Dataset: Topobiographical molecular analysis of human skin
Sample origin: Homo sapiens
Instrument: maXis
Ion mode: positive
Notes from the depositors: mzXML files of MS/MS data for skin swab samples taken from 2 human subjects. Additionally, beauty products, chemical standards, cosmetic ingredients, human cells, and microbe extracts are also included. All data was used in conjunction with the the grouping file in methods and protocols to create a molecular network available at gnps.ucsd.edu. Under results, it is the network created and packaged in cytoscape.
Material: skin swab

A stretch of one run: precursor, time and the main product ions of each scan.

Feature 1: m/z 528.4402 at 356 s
**very strong** 511.384
**medium** 133.085, 177.112, 221.137, 229.217, 371.228, 512.388
**weak** 185.192, 230.220, 265.165, 273.242, 274.243, 309.190, 372.242, 373.238, 423.333, 467.361, 513.390

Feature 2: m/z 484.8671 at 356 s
**very strong** 467.357
**medium** 133.086, 221.141, 468.361
**weak** 141.114, 177.117, 178.115, 185.188, 218.006, 229.216, 232.127, 243.151, 273.241, 327.203, 338.048, 406.253, 441.341, 444.095

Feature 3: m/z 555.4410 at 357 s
**very strong** 133.087, 177.112, 229.215
**strong** 273.244, 415.254
**medium** 117.092, 134.090, 141.161, 178.118, 185.190, 221.137, 222.142, 227.198, 265.162, 274.247, 362.296, 467.358, 511.393

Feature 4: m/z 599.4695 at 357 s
**very strong** 133.084, 221.140, 229.217
**strong** 177.112, 185.189, 227.198, 230.219, 265.164, 273.240, 309.194
**medium** 141.165, 178.113, 222.139, 274.247, 353.217, 459.279, 460.298, 555.402

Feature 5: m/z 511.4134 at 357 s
**very strong** 133.086, 177.111
**strong** 141.163, 221.137, 229.217, 273.240, 371.226
**medium** 131.072, 178.118, 185.187, 222.144, 227.202, 265.166, 317.270, 335.276, 372.233, 379.315, 467.357

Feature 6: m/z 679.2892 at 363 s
**very strong** 365.135
**strong** 337.105
**medium** 338.110, 366.143
**weak** 89.062, 191.126, 255.235, 295.140, 333.171, 353.678, 355.145, 361.721, 364.699, 365.083, 452.327, 565.961

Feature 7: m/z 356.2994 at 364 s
**very strong** 163.075, 227.127
**strong** 105.033
**medium** 165.092
**weak** 103.054, 133.085, 196.219, 226.217, 227.165, 270.095, 277.186, 296.294, 313.178, 339.262, 340.247, 354.314

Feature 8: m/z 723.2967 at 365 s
**very strong** 381.110
**strong** 382.114
**medium** 383.111
**weak** 105.036, 124.078, 163.081, 253.125, 276.154, 323.833, 365.135, 379.154, 384.215, 391.195, 398.011, 443.302, 489.184, 644.304, 721.476

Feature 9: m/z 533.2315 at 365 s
**very strong** 362.129
**medium** 105.034, 163.074, 363.130, 381.102, 503.139, 521.148
**weak** 121.065, 164.075, 277.220, 283.226, 364.128, 399.112, 504.139, 505.139, 515.358, 523.156, 531.369

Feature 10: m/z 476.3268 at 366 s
**very strong** 191.108
**strong** 309.206
**medium** 107.051, 135.080, 192.109, 323.163
**weak** 102.047, 119.069, 132.103, 163.076, 173.096, 175.132, 235.128, 236.148, 310.212, 324.168, 385.207, 459.276

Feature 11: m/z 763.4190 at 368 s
**very strong** 421.233
**medium** 146.981, 365.137, 422.235
**weak** 105.031, 211.110, 215.034, 221.054, 222.049, 322.136, 325.277, 334.226, 366.134, 399.123, 423.239, 650.744, 745.437, 745.480

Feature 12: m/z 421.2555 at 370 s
**very strong** 164.083, 321.140, 365.143
**strong** 160.998, 171.125, 232.130, 239.143, 242.070, 246.913, 323.143, 325.151, 326.278, 346.917, 366.140, 374.226, 404.183, 419.252, 419.347

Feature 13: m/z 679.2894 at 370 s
**very strong** 365.137
**strong** 337.103, 366.138
**medium** 133.083, 338.110
**weak** 199.118, 206.111, 233.158, 292.842, 296.196, 319.193, 349.217, 357.190, 367.143, 392.107, 410.902, 506.300, 583.654

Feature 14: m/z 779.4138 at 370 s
**very strong** 365.135
**medium** 265.169, 366.135, 367.144
**weak** 107.053, 123.119, 150.065, 241.214, 243.098, 255.236, 283.268, 378.751, 439.226, 481.301, 585.235, 585.721, 715.945, 734.766

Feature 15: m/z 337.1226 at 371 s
**very strong** 335.218
**strong** 335.121
**medium** 103.078, 151.098, 183.987, 220.060, 293.898, 296.042, 310.080, 314.228

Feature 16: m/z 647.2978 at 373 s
**very strong** 335.126
**strong** 336.128
**medium** 337.105
**weak** 92.059, 149.022, 206.088, 221.141, 233.064, 276.260, 297.252, 335.970, 336.714, 363.239, 487.378, 532.648, 630.406, 631.888, 642.413

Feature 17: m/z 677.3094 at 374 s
**very strong** 365.136
**medium** 337.106, 366.138
**weak** 133.092, 168.118, 185.100, 189.010, 201.105, 201.160, 291.198, 335.212, 367.136, 468.270, 482.243, 572.721, 600.421, 621.431, 622.365

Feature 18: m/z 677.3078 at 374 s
**very strong** 365.135
**strong** 366.138
**medium** 335.125
**weak** 211.023, 221.138, 224.107, 234.109, 255.237, 274.159, 337.104, 367.141, 426.268, 575.346, 597.423, 667.069, 670.926, 671.364, 672.410

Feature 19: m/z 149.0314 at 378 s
**very strong** 121.028
**medium** 105.033, 107.084, 133.959

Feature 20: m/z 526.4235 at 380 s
**very strong** 227.199
**strong** 509.370
**medium** 228.207, 510.373
**weak** 192.095, 210.120, 211.203, 229.198, 229.219, 271.222, 288.838, 303.131, 365.131, 451.190, 469.299, 480.220, 516.827, 523.247

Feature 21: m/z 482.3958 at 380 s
**very strong** 227.202
**strong** 465.335
**medium** 228.208, 466.340
**weak** 133.087, 179.112, 221.141, 225.135, 231.192, 243.157, 259.167, 261.184, 291.110, 357.239, 398.861, 416.279, 467.363, 471.805

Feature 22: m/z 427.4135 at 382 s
**very strong** 324.326
**medium** 325.328
**weak** 109.102, 128.063, 158.105, 240.153, 241.986, 320.207, 326.327, 331.296, 371.083, 385.217, 407.328, 408.340

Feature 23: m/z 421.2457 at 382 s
**very strong** 341.267
**medium** 342.269
**weak** 133.084, 144.100, 147.029, 164.103, 183.034, 195.121, 227.201, 311.243, 319.292, 320.294, 375.165, 407.331, 419.179, 419.277

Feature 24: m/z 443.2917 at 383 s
**very strong** 363.310
**strong** 195.123
**medium** 137.913, 196.123, 257.248, 364.313, 399.162, 441.266
**weak** 93.033, 151.100, 165.123, 169.197, 213.128, 247.201, 258.179, 259.167, 394.205, 409.359

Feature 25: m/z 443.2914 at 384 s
**very strong** 363.310
**strong** 195.123, 364.316
**medium** 133.084, 196.124
**weak** 97.066, 155.100, 169.200, 177.112, 257.248, 315.175, 319.280, 364.145, 364.844, 397.217, 400.152, 428.200, 435.795

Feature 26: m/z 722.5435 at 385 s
**very strong** 705.475, 707.480
**strong** 121.067, 125.099, 129.068, 198.118, 228.933, 233.170, 235.136, 265.168, 278.150, 283.259, 285.163, 381.224, 401.207, 570.401, 650.810, 716.812

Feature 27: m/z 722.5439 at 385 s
**very strong** 177.111, 283.261, 705.476
**strong** 133.087, 247.203, 268.147, 427.279, 706.483
**medium** 123.079, 125.059, 145.088, 311.149, 393.202, 439.301, 505.688, 531.296, 608.619, 719.809

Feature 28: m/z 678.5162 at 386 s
**very strong** 283.264, 661.451
**strong** 121.064, 153.051, 177.114, 281.199, 291.233, 337.107, 426.031, 635.383, 662.459, 663.465
**medium** 91.055, 134.090, 168.113, 192.106, 253.233, 287.145

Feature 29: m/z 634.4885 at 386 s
**very strong** 617.429
**strong** 133.085, 339.159, 618.432
**medium** 177.111, 199.127, 204.158, 249.046, 283.264, 319.222, 337.103, 345.294, 347.184, 395.983, 559.750, 596.618, 619.435, 619.507

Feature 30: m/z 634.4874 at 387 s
**very strong** 617.424
**strong** 618.436
**medium** 133.086, 175.096, 177.109, 221.136, 235.130, 247.208, 279.155, 283.263, 291.237, 309.190, 335.258, 339.158, 491.291
**weak** 220.934, 295.694, 331.232

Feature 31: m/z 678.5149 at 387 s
**very strong** 283.265, 661.455
**strong** 102.071, 121.070, 133.088, 232.134, 254.158, 318.255, 365.140, 391.785, 404.243, 421.268, 435.223, 467.333, 659.145, 662.447, 663.462, 676.144

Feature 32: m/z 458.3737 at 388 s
**very strong** 315.180
**strong** 441.320
**medium** 121.061, 133.087, 165.088, 247.204, 291.230, 316.183, 317.181, 351.150, 363.313, 369.162, 370.171
**weak** 105.035, 155.095, 188.106, 387.178, 442.331

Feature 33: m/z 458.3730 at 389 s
**very strong** 315.181, 441.320
**medium** 121.065, 291.232, 316.180
**weak** 115.056, 133.085, 155.107, 167.104, 172.939, 209.193, 227.121, 236.069, 271.149, 292.238, 369.161, 442.323, 443.325

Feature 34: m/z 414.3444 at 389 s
**very strong** 271.154
**strong** 397.295
**medium** 165.091, 247.209, 272.155
**weak** 91.070, 93.071, 103.053, 106.068, 107.084, 127.149, 183.100, 209.112, 227.131, 273.151, 351.155, 372.164, 398.302

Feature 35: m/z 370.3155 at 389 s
**very strong** 227.127
**medium** 103.053, 146.009, 165.089
**weak** 121.064, 133.083, 139.071, 150.097, 166.099, 196.111, 228.135, 283.042, 324.333, 325.326, 331.213, 354.202

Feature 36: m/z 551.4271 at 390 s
**very strong** 542.883
**strong** 102.066, 133.084, 177.114, 317.702, 429.324, 543.384, 545.363, 549.889
**medium** 117.088, 226.949, 283.261, 313.738, 338.251, 355.194, 446.321, 508.804, 549.234

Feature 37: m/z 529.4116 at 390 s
**very strong** 520.869
**strong** 521.369, 522.375, 523.348
**medium** 124.078, 133.086, 134.087, 177.112, 289.158, 295.700, 411.306, 436.773, 439.251, 474.213, 521.868, 523.840, 526.428, 527.428

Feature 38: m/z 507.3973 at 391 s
**very strong** 429.318
**strong** 498.856, 499.359
**medium** 407.336, 424.365, 430.320, 499.858, 501.333
**weak** 133.085, 177.112, 239.151, 252.166, 257.246, 333.183, 408.336, 414.761, 425.364, 426.368

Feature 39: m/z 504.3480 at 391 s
**very strong** 407.336
**strong** 133.087, 408.340, 424.362
**medium** 117.092, 177.112, 213.220, 221.137, 243.150, 257.252, 265.167, 335.756, 359.210, 384.237, 485.344, 498.849, 499.356, 502.389

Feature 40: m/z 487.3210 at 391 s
**very strong** 407.335
**strong** 133.086, 177.113
**medium** 102.065, 144.074, 166.091, 169.195, 199.128, 210.113, 221.137, 239.148, 257.246, 265.163, 392.739, 395.226, 408.339, 476.835, 479.324

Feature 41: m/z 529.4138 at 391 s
**very strong** 520.868, 526.430
**strong** 117.090, 133.083, 521.374, 523.343, 527.436, 527.875
**medium** 199.121, 221.143, 279.218, 302.702, 347.258, 411.317, 415.268, 449.283, 499.354, 523.859

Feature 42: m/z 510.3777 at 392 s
**very strong** 429.317
**strong** 499.357, 507.370
**medium** 430.321, 498.855, 501.332, 501.832, 507.870, 508.334, 508.372, 508.864
**weak** 133.087, 289.170, 353.212, 491.363, 499.853, 502.339, 507.330

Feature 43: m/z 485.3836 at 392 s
**very strong** 476.843
**strong** 407.335, 477.345, 479.319
**medium** 133.085, 177.113, 221.132, 257.247, 384.236, 392.752, 465.378, 477.843, 479.823, 482.401, 483.407, 483.851
**weak** 232.130, 254.146

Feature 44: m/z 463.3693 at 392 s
**very strong** 454.829
**strong** 455.330, 457.307
**medium** 362.221, 455.830, 457.808
**weak** 133.085, 177.115, 210.117, 221.140, 257.248, 291.731, 294.208, 358.270, 362.724, 370.735, 373.215, 419.225

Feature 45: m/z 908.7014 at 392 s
**very strong** 283.262
**strong** 177.114, 232.121, 248.914, 287.154, 310.195, 356.027, 437.235, 576.279, 578.277, 657.160, 687.382, 802.846, 833.486, 891.628, 892.634, 905.582, 906.887

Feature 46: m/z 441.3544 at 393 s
**very strong** 432.817
**strong** 433.318, 435.294
**medium** 133.085, 340.211, 424.304, 433.819, 435.793
**weak** 166.087, 177.111, 243.152, 340.713, 348.720, 349.226, 351.203, 351.701, 436.298, 438.383

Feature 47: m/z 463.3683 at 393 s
**very strong** 454.828
**strong** 455.332, 457.305
**medium** 177.114, 455.833, 457.808, 458.312
**weak** 102.069, 117.088, 133.089, 263.148, 276.158, 283.214, 289.166, 340.218, 370.735, 373.724, 456.345

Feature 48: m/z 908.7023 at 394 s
**very strong** 221.131, 255.062, 489.308, 609.301, 618.908, 792.762, 820.992, 825.537, 850.499, 891.629, 892.638, 900.214, 905.657, 906.561, 907.033
**strong** 139.074, 163.025, 795.243

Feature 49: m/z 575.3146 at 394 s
**very strong** 156.104, 283.261, 427.306, 455.328, 541.356
**strong** 145.018, 149.054, 149.094, 163.077, 175.096, 221.076, 237.161, 257.244, 286.232, 313.211, 321.131, 421.231, 470.942

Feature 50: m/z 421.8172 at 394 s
**very strong** 413.280
**strong** 329.184, 413.781
**medium** 133.085, 166.093, 239.156, 318.697, 329.692, 340.207, 340.707, 410.808, 411.303, 411.810, 414.283, 419.279
**weak** 301.277, 318.202, 326.700

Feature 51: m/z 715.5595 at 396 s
**very strong** 133.085
**strong** 177.112, 221.137, 257.246, 283.264, 301.273
**medium** 157.122, 213.220, 215.167, 258.248, 265.166, 302.275, 309.184, 345.304, 353.218, 371.223, 547.334, 697.505

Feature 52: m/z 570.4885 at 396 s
**very strong** 553.431
**strong** 371.232, 554.437
**medium** 133.086, 134.093, 161.059, 207.134, 221.137, 231.192, 232.142, 265.160, 271.257, 273.202, 283.267, 286.239, 289.159, 327.209, 450.286

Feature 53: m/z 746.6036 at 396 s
**very strong** 283.261, 729.529
**strong** 111.044, 177.114, 284.265, 730.528, 741.458
**medium** 133.084, 135.070, 233.750, 248.055, 297.206, 353.220, 437.224, 543.416, 569.324, 620.842, 628.355

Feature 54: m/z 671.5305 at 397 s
**very strong** 133.086, 177.112
**strong** 257.246, 301.275
**medium** 117.091, 131.071, 134.091, 175.090, 221.141, 258.251, 265.163, 283.175, 283.266, 302.276, 309.187, 397.241, 459.276, 503.303

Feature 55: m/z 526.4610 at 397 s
**very strong** 509.406
**medium** 133.084, 166.091, 177.110, 221.142, 265.167, 315.291, 327.199, 510.406, 511.419
**weak** 89.062, 107.049, 117.073, 146.095, 155.101, 437.278, 465.384, 469.652

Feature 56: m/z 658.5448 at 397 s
**very strong** 561.399
**strong** 641.483, 642.489
**medium** 133.084, 177.109, 185.790, 187.107, 221.133, 233.066, 251.083, 283.259, 315.290, 459.287, 562.403, 611.358, 613.327, 632.379, 649.391

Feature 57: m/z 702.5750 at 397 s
**very strong** 133.087, 685.506
**strong** 177.114, 185.099, 241.103, 269.243, 271.266, 283.260, 311.210, 567.656, 596.355, 605.428, 619.297, 639.348, 668.884, 686.512, 695.464, 696.849

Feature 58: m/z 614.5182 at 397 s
**very strong** 597.457
**strong** 598.458
**medium** 115.114, 133.088, 173.157, 175.136, 177.109, 199.115, 208.102, 221.134, 263.235, 269.245, 271.264, 283.263, 289.235, 337.102, 371.231, 415.250

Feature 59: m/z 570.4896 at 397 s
**very strong** 553.426
**medium** 102.067, 133.084, 172.107, 177.117, 207.017, 216.784, 222.141, 265.171, 271.265, 279.146, 283.174, 283.262, 297.159, 337.108, 371.228, 548.191, 554.437

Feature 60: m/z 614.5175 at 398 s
**very strong** 597.457
**strong** 173.153, 283.265, 598.455
**medium** 115.114, 133.085, 177.112, 191.129, 231.193, 232.198, 233.172, 266.166, 289.233, 337.108, 415.252, 416.269, 539.408
**weak** 219.122

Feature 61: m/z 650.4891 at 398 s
**very strong** 133.087, 283.262
**medium** 102.067, 258.163, 265.169, 308.199, 337.115, 338.109, 349.210, 402.817, 481.271, 504.522, 569.319, 634.731, 639.584, 646.498, 647.049, 648.466

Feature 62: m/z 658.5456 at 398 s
**very strong** 561.397
**strong** 145.014, 283.266, 543.385, 562.402, 641.486, 642.488
**medium** 133.084, 177.116, 221.138, 277.099, 309.191, 366.138, 459.282, 513.150, 560.328, 610.194, 643.495

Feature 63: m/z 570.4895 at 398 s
**very strong** 553.429
**strong** 133.086, 177.112, 371.227
**medium** 103.037, 134.091, 169.200, 283.263, 311.208, 316.184, 327.202, 365.144, 385.210, 465.388, 472.297, 546.545, 554.431, 555.438

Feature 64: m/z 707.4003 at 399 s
**very strong** 283.263
**strong** 221.133, 587.414
**medium** 133.086, 177.116, 283.127, 284.262, 365.139, 388.263, 543.388, 588.409, 605.422, 606.439, 607.416, 607.445, 627.465, 703.542, 704.539

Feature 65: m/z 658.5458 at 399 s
**very strong** 641.486
**strong** 133.087, 177.112, 183.205, 283.265, 353.215, 459.283, 561.396, 562.402, 642.486, 656.388
**medium** 232.888, 233.076, 309.197, 342.216, 460.271, 553.641, 648.747

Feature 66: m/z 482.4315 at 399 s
**very strong** 465.378
**strong** 466.381
**medium** 177.112, 183.213, 243.160, 265.162, 283.175, 467.385
**weak** 112.085, 113.129, 133.089, 143.107, 169.193, 266.163, 284.179, 297.153, 315.291, 316.293

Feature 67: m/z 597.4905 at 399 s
**very strong** 583.444
**medium** 115.111, 133.086, 173.152, 177.111, 189.043, 221.141, 231.194, 283.259, 284.269, 301.274, 397.233, 415.255, 517.379, 584.444, 595.354, 595.690
**weak** 217.112

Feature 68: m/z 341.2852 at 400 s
**very strong** 163.075
**strong** 236.849
**medium** 105.033, 109.102, 141.123, 271.090, 339.117

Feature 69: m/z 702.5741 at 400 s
**very strong** 605.427, 606.427, 685.504
**strong** 221.140, 283.262, 284.273, 503.318, 587.413, 690.722, 697.435
**medium** 134.093, 311.264, 375.223, 432.303, 678.269, 686.523, 694.961, 697.930

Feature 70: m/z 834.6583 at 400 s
**very strong** 283.262
**strong** 737.502, 817.593
**medium** 133.086, 141.163, 177.115, 179.117, 189.051, 284.267, 311.945, 358.236, 482.261, 623.839, 737.436, 738.508, 827.536, 829.515, 830.015

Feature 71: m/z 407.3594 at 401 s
**very strong** 133.086, 239.149
**strong** 177.112
**medium** 111.115, 113.132, 134.091, 151.097, 170.195, 195.124, 213.222, 257.247, 258.251, 301.271, 311.255, 312.264, 391.216
**weak** 169.195, 319.274

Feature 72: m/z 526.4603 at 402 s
**very strong** 509.404
**strong** 327.200, 510.405
**medium** 115.108, 133.084, 167.009, 173.156, 177.111, 183.212, 221.141, 239.148, 271.263, 328.198, 359.311, 511.410, 523.297
**weak** 217.000, 427.291

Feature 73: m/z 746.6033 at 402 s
**very strong** 283.262, 729.535
**strong** 133.086, 730.540, 738.988, 739.489, 741.464
**medium** 111.042, 177.110, 239.229, 284.269, 315.284, 353.213, 649.450, 701.801, 739.985, 741.964, 742.463

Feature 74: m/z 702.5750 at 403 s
**very strong** 685.506
**strong** 133.085, 177.115, 283.264, 503.306, 686.514
**medium** 221.140, 271.287, 284.266, 318.173, 337.097, 353.219, 354.217, 597.686, 687.509, 687.887, 697.435, 697.934
